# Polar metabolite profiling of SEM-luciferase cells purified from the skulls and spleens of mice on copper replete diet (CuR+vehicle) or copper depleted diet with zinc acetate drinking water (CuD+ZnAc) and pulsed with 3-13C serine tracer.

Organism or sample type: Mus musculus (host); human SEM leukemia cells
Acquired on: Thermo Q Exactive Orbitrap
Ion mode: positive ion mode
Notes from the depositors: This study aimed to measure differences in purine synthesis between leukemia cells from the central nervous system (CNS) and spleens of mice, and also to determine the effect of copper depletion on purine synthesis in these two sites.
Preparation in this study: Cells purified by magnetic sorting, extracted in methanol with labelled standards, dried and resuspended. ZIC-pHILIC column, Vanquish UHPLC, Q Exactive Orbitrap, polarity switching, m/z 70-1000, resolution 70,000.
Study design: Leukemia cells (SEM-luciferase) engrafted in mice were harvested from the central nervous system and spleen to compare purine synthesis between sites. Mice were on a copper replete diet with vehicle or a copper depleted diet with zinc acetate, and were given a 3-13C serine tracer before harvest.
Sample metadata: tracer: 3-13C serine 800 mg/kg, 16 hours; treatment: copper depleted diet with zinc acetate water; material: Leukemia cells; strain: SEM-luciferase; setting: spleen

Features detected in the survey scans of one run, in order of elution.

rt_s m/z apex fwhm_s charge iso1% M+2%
754 272.178 6.4e4 12 - - -
754 243.201 6.3e4 11 - - -
754 208.095 5.5e4 112 - - -
754 140.106 5.2e4 11 - - -
754 445.072 5.1e4 6 - - -
755 446.069 1.9e5 16 - - -
755 191.138 9.1e4 22 - - -
755 88.021 6.5e4 59 - - -
757 238.085 5.5e4 26 - - -
758 427.063 4.8e4 11 - - -
761 386.074 1.2e5 16 - - -
761 445.310 6.1e4 14 - - -
761 163.147 5.9e4 13 - - -
761 225.193 5.2e4 7 - - -
761 337.315 4.5e4 11 - - -
762 240.239 9.8e4 281 - - -
762 363.039 8.9e4 18 - - -
762 382.324 7.5e4 90 - - -
762 114.127 5.7e4 33 - - -
762 71.939 4.7e4 21 - - -
764 133.097 5.5e5 26 - - -
764 115.086 2.0e5 32 - - -
764 164.006 8.2e4 109 - - -
764 470.085 7.7e4 35 - - -
764 534.096 6.9e4 22 - - -
764 165.113 6.6e4 116 - - -
764 70.065 6.0e4 63 - - -
764 153.065 5.6e4 32 - - -
764 143.044 5.6e4 26 - - -
764 194.080 4.8e4 14 - - -
765 162.008 1.6e5 147 - - -
765 188.211 8.7e4 357 - - -
765 137.070 7.7e4 147 - - -
765 255.091 6.0e4 38 - - -
765 114.066 5.8e4 19 - - -
765 498.079 5.7e4 12 - - -
765 446.359 5.6e4 9 - - -
765 339.039 5.2e4 8 - - -
765 658.475 5.2e4 6 - - -
765 172.115 5.1e4 9 - - -
765 796.510 5.1e4 13 - - -
765 736.510 5.1e4 13 - - -
765 236.160 4.8e4 15 - - -
766 439.357 6.6e4 19 - - -
766 221.000 5.8e4 44 - - -
766 228.155 5.0e4 27 - - -
766 316.209 4.6e4 8 - - -
767 324.276 5.9e4 8 - - -
767 216.156 5.6e4 22 - - -
767 368.063 4.7e4 12 - - -
768 598.034 5.2e4 7 - - -
770 210.074 6.8e4 69 - - -
771 148.096 6.5e4 48 - - -
772 586.960 1.6e5 18 - - -
772 347.056 1.3e5 13 - - -
772 370.313 6.1e4 50 - - -
772 285.196 5.1e4 7 - - -
772 182.117 4.8e4 9 - - -
773 563.944 2.0e5 19 1 29 -
773 152.056 8.6e4 73 - - -
773 386.977 8.5e4 16 - - -
773 490.942 7.5e4 14 - - -
773 546.934 5.9e4 15 - - -
774 331.016 2.4e5 16 - - -
774 604.970 7.9e4 12 - - -
774 199.216 5.0e4 38 - - -
774 240.155 4.6e4 5 - - -
775 371.003 5.4e5 18 1 13 -
775 392.984 1.6e5 20 - - -
775 307.065 9.8e4 13 - - -
775 621.536 6.0e4 12 - - -
775 587.962 5.3e4 8 - - -
775 156.029 4.9e4 25 - - -
775 237.159 4.8e4 13 - - -
777 545.931 1.8e5 18 - - -
777 562.960 6.1e4 16 - - -
777 309.215 5.9e4 89 - - -
777 535.059 5.2e4 14 - - -
777 266.959 5.1e4 8 - - -
777 159.168 4.8e4 8 - - -
778 710.188 1.2e5 29 - - -
778 333.286 7.2e4 22 - - -
778 483.379 6.2e4 13 - - -
778 430.267 6.0e4 21 - - -
778 147.091 5.3e4 32 - - -
778 310.299 5.0e4 6 - - -
779 364.049 7.8e4 22 - - -
779 208.131 6.6e4 82 - - -
779 316.209 4.6e4 19 - - -
780 119.085 1.8e5 36 - - -
780 114.115 6.9e4 49 - - -
780 444.006 6.8e4 20 - - -
780 552.085 6.6e4 8 - - -
780 183.076 4.5e4 20 - - -
781 224.089 5.2e4 41 - - -
782 416.326 5.9e4 31 - - -
782 324.276 5.6e4 56 - - -
782 238.139 5.0e4 21 - - -
784 173.136 5.9e4 15 - - -
784 307.256 5.5e4 8 - - -
785 118.081 9.5e4 20 - - -
785 162.054 6.8e4 78 - - -
785 421.313 6.5e4 16 - - -
785 356.066 6.5e4 6 - - -
785 114.066 6.4e4 35 - - -
785 377.307 5.6e4 89 - - -
785 208.059 5.2e4 24 - - -
785 280.181 4.7e4 14 - - -
786 161.128 1.8e5 25 - - -
786 361.021 8.8e4 15 - - -
786 172.981 8.6e4 21 - - -
786 171.076 6.0e4 47 - - -
786 121.028 5.9e4 34 - - -
786 164.070 5.5e4 32 - - -
786 230.135 5.1e4 8 - - -
786 283.181 5.1e4 19 - - -
786 207.122 4.8e4 16 - - -
787 172.140 5.5e4 49 - - -
787 445.310 5.4e4 13 - - -
787 238.085 5.1e4 18 - - -
787 243.201 4.8e4 14 - - -
787 137.107 4.6e4 29 - - -
788 196.006 5.6e4 21 - - -
788 204.085 5.1e4 24 - - -
788 187.199 4.7e4 24 - - -
788 439.356 4.5e4 15 - - -
790 350.289 5.0e4 11 - - -
791 126.066 5.6e4 26 - - -
791 140.106 5.4e4 21 - - -
791 236.160 4.8e4 33 - - -
791 181.060 4.4e4 25 - - -
792 226.068 6.0e4 7 - - -
792 178.158 5.2e4 24 - - -
793 149.059 6.0e4 89 - - -
793 163.147 5.3e4 16 - - -
793 337.198 5.2e4 21 - - -
794 118.081 9.4e4 20 - - -
795 234.978 1.3e5 24 - - -
795 287.243 7.9e4 129 - - -
795 338.058 7.6e4 12 - - -
795 710.332 7.0e4 11 - - -
795 285.197 5.4e4 15 - - -
795 241.150 5.0e4 9 - - -
795 378.150 4.8e4 13 - - -
797 121.028 5.5e4 12 - - -
797 198.036 5.4e4 42 - - -
797 121.039 4.9e4 33 - - -
797 272.178 4.8e4 28 - - -
798 256.958 5.8e4 8 - - -
798 519.227 5.7e4 38 - - -
799 238.176 4.9e4 6 - - -
800 101.115 6.3e4 74 - - -
800 333.286 5.3e4 14 - - -
800 173.132 4.6e4 14 - - -
801 118.081 9.2e4 26 - - -
801 185.164 6.0e4 81 - - -
801 220.130 5.8e4 35 - - -
801 301.273 5.3e4 19 - - -
801 796.510 4.4e4 14 - - -
802 430.267 5.3e4 19 - - -
804 428.059 5.8e4 11 - - -
804 172.140 5.6e4 26 - - -
804 230.135 4.9e4 14 - - -
804 464.345 4.6e4 21 - - -
805 368.079 7.3e4 162 - - -
806 665.431 7.6e4 146 - - -
807 119.085 1.7e5 14 - - -
808 463.046 9.0e4 20 - - -
808 347.056 8.5e4 14 - - -
808 397.376 7.5e4 67 - - -
808 337.315 5.2e4 42 - - -
808 228.155 5.1e4 9 - - -
808 238.176 5.1e4 11 - - -
808 257.216 4.7e4 16 - - -
808 226.068 4.7e4 6 - - -
810 201.232 6.3e4 18 - - -
810 187.199 5.7e4 21 - - -
810 439.356 5.3e4 19 - - -
810 225.193 5.2e4 48 - - -
810 173.136 5.2e4 26 - - -
810 224.089 4.6e4 8 - - -
810 313.248 4.3e4 9 - - -
811 179.035 1.8e5 134 - - -
811 124.041 5.1e4 13 - - -
812 734.949 6.6e4 24 - - -
812 169.133 5.5e4 26 - - -
813 246.175 1.4e5 26 - - -
813 118.081 1.1e5 29 - - -
813 164.070 5.3e4 19 - - -
813 252.153 5.0e4 28 - - -
814 72.044 5.7e4 18 - - -
814 126.066 5.0e4 18 - - -
814 194.080 4.8e4 32 - - -
815 143.081 6.2e4 56 - - -
815 193.143 4.9e4 25 - - -
815 221.000 4.8e4 13 - - -
815 70.065 4.7e4 7 - - -
815 350.289 4.7e4 19 - - -
817 367.116 1.4e5 13 - - -
817 360.016 1.4e5 12 - - -
